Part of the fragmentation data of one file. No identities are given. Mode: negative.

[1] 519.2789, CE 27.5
96.960 → 46
519.279 → 100

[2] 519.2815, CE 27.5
59.014 → 2
85.066 → 14
89.024 → 1
131.071 → 100

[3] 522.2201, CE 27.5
59.014 → 1
61.988 → 100

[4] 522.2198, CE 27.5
61.988 → 100
462.235 → 2
522.220 → 2

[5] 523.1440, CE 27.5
78.959 → 34
96.970 → 100
523.143 → 5

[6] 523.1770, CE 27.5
77.960 → 1
78.959 → 2
79.019 → 2
97.029 → 3
121.029 → 8
139.040 → 7
151.040 → 1
151.136 → 1
152.996 → 2
165.019 → 38
185.097 → 1
237.802 → 1
245.967 → 1
291.066 → 2
303.103 → 2
305.084 → 2
305.119 → 2
321.113 → 2
331.096 → 3
333.078 → 2
334.085 → 13
348.101 → 2
349.109 → 81
350.114 → 1
523.176 → 100

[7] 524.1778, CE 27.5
78.959 → 1
96.970 → 7
101.024 → 8
144.082 → 1
147.045 → 9
164.072 → 100
206.083 → 3
236.093 → 14
278.106 → 2
326.125 → 16

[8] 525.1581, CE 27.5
61.988 → 100
145.030 → 2

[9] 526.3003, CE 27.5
128.072 → 52
309.225 → 1
337.218 → 100
526.300 → 42

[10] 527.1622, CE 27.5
78.959 → 1
85.030 → 2
173.046 → 1
191.056 → 100

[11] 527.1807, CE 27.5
78.959 → 2
96.960 → 100

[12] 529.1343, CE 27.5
78.959 → 36
96.960 → 15
96.970 → 100
529.135 → 10

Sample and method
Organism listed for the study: Coptis chinensis
Mass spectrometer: Q Exactive
Study: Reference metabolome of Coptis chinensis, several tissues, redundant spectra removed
